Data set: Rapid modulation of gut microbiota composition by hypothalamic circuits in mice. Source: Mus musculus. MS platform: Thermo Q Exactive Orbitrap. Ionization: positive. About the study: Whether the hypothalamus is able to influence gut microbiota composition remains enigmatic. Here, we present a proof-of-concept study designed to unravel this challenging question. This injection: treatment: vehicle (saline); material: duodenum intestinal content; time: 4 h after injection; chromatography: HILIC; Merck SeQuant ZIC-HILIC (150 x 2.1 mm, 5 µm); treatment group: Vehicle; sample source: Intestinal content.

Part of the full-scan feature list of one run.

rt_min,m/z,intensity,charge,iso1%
5.05,214.1800,3.7e5,1,13
5.05,194.1538,3.5e5,-,-
5.05,498.4510,1.6e5,-,-
5.05,205.0971,1.1e5,-,-
5.05,438.3573,4.3e4,-,-
5.11,113.0345,1.5e6,-,-
5.11,130.1590,1.4e6,-,-
5.11,472.3418,8.6e5,-,-
5.11,176.1181,6.1e5,1,11
5.11,474.3574,6.0e5,-,-
5.11,166.1226,5.5e5,1,10
5.11,514.2830,2.8e5,1,32
5.11,541.1957,2.4e5,-,-
5.11,180.1380,2.2e5,-,-
5.11,478.3901,1.6e5,-,-
5.11,243.1702,1.5e5,-,-
5.11,154.0608,1.3e5,-,-
5.11,364.1171,1.0e5,-,-
5.11,558.2224,9.3e4,-,-
5.11,182.0812,5.5e4,-,-
5.16,446.3260,1.2e6,1,29
5.16,342.2635,1.0e6,-,-
5.16,257.1128,9.1e5,-,-
5.16,154.0376,5.7e5,-,-
5.16,440.3727,5.0e5,-,-
5.16,110.0348,3.9e5,-,-
5.16,154.0245,2.7e5,-,-
5.16,170.0670,1.6e5,-,-
5.16,189.0691,1.6e5,-,-
5.16,146.1539,1.4e5,-,-
5.16,190.1073,1.3e5,-,-
5.21,139.0613,8.6e5,-,-
5.21,102.0661,8.3e5,-,-
5.21,685.3576,7.8e5,1,41
5.21,414.3214,6.5e5,-,-
5.21,185.1072,5.3e5,-,-
5.21,286.3100,5.1e5,1,14
5.21,668.3310,4.0e5,1,35
5.21,85.0256,3.3e5,-,-
5.21,106.0839,3.0e5,-,-
